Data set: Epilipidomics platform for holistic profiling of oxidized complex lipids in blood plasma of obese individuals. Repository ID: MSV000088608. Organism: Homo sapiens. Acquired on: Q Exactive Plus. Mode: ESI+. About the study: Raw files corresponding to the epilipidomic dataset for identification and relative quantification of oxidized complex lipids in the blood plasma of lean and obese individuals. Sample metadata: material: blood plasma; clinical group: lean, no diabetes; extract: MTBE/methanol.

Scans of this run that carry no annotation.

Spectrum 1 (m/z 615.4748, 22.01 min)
57.0708 <100>  95.0861 <99>  89.0601 <97>  247.1316 <87>  81.0706 <68>  282.9666 <50>  207.9345 <50>  501.2311 <49>  76.0334 <48>

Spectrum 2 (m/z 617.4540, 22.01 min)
86.0971 <100>  95.0860 <89>  313.2747 <87>  57.0708 <84>  339.2886 <74>  69.0705 <65>  361.2692 <55>  71.0862 <54>  81.0706 <44>  97.1013 <44>  85.1017 <41>  55.0551 <41>  398.0837 <38>  109.1016 <36>  83.0860 <32>  99.9123 <28>  123.1171 <28>  489.4818 <28>  548.1838 <28>  57.0344 <27>  447.4114 <25>

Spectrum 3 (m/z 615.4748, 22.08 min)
89.0603 <100>  71.0861 <93>  57.0708 <86>  95.0858 <79>  84.9115 <63>  67.0550 <52>  115.0416 <45>

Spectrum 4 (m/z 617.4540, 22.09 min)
83.0860 <100>  339.2883 <95>  313.2726 <83>  71.0863 <76>  57.0706 <72>  95.0861 <66>  81.0706 <65>  69.0706 <63>  97.1014 <52>  67.0549 <51>  109.1014 <47>  86.0970 <47>  237.7832 <43>  55.0554 <39>  236.7891 <38>  55.0459 <35>

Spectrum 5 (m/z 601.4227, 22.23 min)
71.4903 <100>  97.7044 <23>  89.0604 <14>  226.0836 <7>  57.0710 <7>  112.3503 <6>  181.3042 <6>  160.6889 <6>  74.1597 <6>  166.4787 <6>  142.5795 <6>  132.5533 <6>

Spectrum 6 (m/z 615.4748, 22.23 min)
89.0602 <100>  320.7189 <52>  412.3531 <52>  471.5224 <52>  258.2830 <51>  513.6198 <51>  84.9119 <50>  112.0834 <49>  545.9296 <45>  384.7104 <42>

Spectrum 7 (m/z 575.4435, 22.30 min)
69.0706 <100>  81.0706 <94>  194.2468 <89>  143.0946 <88>  110.8808 <81>

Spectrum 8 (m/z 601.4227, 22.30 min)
89.0600 <100>  95.0863 <66>  395.7083 <55>  109.1013 <50>  269.1025 <47>

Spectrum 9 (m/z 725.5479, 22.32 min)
191.0678 <100>  357.2027 <79>  205.0833 <21>  559.4119 <12>  725.5486 <11>  339.1923 <7>  228.2453 <6>  95.0856 <6>  135.1167 <5>  158.8541 <5>  71.0862 <5>  67.0550 <5>  113.8466 <5>  55.0551 <5>  145.9293 <4>  92.0655 <4>  197.0318 <4>

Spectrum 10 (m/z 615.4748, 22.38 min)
89.0605 <100>  87.9819 <53>  247.0047 <52>  193.9631 <52>  50.0722 <52>  347.6816 <48>

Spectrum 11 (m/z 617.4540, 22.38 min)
86.0969 <100>  83.0862 <82>  69.0709 <82>  63.0826 <66>

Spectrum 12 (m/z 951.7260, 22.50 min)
81.0706 <100>  109.1017 <99>  951.7180 <92>  95.0858 <86>  86.0970 <71>  69.0707 <66>  788.6985 <65>  121.1011 <65>  643.6016 <60>  379.9967 <60>  498.2162 <57>  83.0862 <54>  156.0435 <50>  186.9770 <49>
